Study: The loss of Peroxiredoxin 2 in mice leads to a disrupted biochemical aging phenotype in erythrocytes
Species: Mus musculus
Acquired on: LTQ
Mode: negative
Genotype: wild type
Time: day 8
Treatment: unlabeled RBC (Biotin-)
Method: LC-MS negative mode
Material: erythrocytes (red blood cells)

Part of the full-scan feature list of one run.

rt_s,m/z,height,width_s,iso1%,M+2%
342,453.3,2.8e4,2,33,-
342,514.6,2.2e4,2,-,-
342,834.1,5.9e4,3,-,-
343,808.1,5.0e4,15,-,-
344,219.3,1.3e5,3,18,-
344,106.2,2.6e4,3,-,-
344,355.2,2.0e4,2,38,-
344,334.6,3.0e4,2,37,17
344,627.3,1.8e4,6,58,-
344,478.3,1.7e4,2,-,-
344,506.6,1.5e4,3,-,-
345,618.0,2.0e4,2,43,-
345,339.4,1.7e4,4,33,-
345,175.1,1.9e4,56,-,-
346,528.3,4.9e4,2,27,-
346,777.0,4.0e4,11,-,-
346,594.0,2.3e4,2,41,-
346,452.3,2.3e4,3,-,-
346,522.0,2.1e4,1,-,-
346,580.0,1.7e4,2,-,-
346,297.3,4.0e4,2,-,-
346,245.3,3.2e4,2,29,-
346,786.4,2.1e4,7,-,-
346,443.1,2.0e4,4,46,-
347,778.1,2.6e4,10,32,-
347,559.5,2.2e4,38,-,-
347,848.1,1.6e4,11,-,-
347,406.5,2.5e4,38,-,-
347,738.5,2.2e4,8,46,-
347,497.8,1.7e4,3,-,-
347,329.4,1.7e4,3,-,-
348,763.0,3.0e4,10,48,-
348,299.4,2.0e4,2,-,-
348,517.5,1.6e4,33,-,-
348,331.3,1.1e5,32,-,-
348,617.9,2.3e4,2,49,-
349,478.3,6.3e4,2,24,12
349,710.9,2.4e4,2,-,-
349,604.1,1.4e4,2,38,-
349,106.8,9.5e4,11,-,-
349,332.4,3.1e4,32,-,-
349,536.5,2.2e4,10,-,-
349,646.6,2.0e4,34,-,-
350,333.5,2.0e4,36,-,-
350,620.6,1.9e4,22,-,-
350,528.3,1.7e4,3,-,-
350,241.3,1.4e4,31,-,-
350,580.1,1.4e4,2,-,-
351,403.4,6.5e4,38,-,-
351,593.9,2.9e4,2,38,14
351,330.7,1.6e4,6,-,-
351,107.0,7.2e4,3,-,-
351,459.4,1.4e4,5,-,-
352,350.6,8.5e4,2,28,-
352,349.7,2.5e4,2,-,-
352,789.5,2.1e4,42,-,-
352,436.4,1.5e4,2,40,-
352,847.2,1.5e4,24,-,-
354,861.1,3.0e4,17,-,-
354,405.5,1.7e4,21,-,-
354,857.8,1.7e4,5,-,-
354,569.9,1.6e4,2,-,-
355,311.4,1.1e5,2,20,-
355,846.2,3.6e4,14,-,-
356,860.1,6.1e4,18,-,-
356,862.1,1.8e4,13,-,-
356,474.0,6.8e4,2,30,-
356,462.4,1.5e4,2,48,-
356,859.2,2.8e4,4,-,-
356,473.3,1.8e4,3,-,-
357,172.4,2.7e4,39,-,-
358,106.2,3.9e4,4,-,-
358,857.4,2.1e4,5,-,-
358,106.8,9.4e4,25,-,-
358,347.4,2.2e4,35,-,-
358,761.6,1.4e4,31,-,-
359,596.0,2.0e4,2,20,-
359,718.6,1.5e4,26,-,-
359,856.4,2.3e4,4,-,-
359,367.4,2.1e4,4,-,-
360,836.0,1.8e4,14,-,-
360,339.3,1.8e4,3,-,-
360,485.9,1.7e4,2,-,-
360,570.0,8.3e4,2,25,9
360,480.3,8.3e4,3,32,7
360,541.8,4.1e4,2,27,-
360,499.9,3.4e4,2,27,-
360,555.4,2.4e4,3,-,-
361,556.1,6.0e4,2,24,-
361,885.0,2.7e4,1,-,-
362,885.5,4.4e4,6,53,24
362,845.3,1.4e4,6,-,-
362,858.2,3.3e4,14,-,-
363,447.4,2.1e4,35,-,-
363,836.4,1.6e4,4,-,-
364,346.4,6.5e4,38,-,-
364,184.1,3.6e4,58,-,-
365,345.3,2.2e5,39,-,-
365,859.2,2.4e4,8,-,-
365,596.0,2.4e4,2,31,12
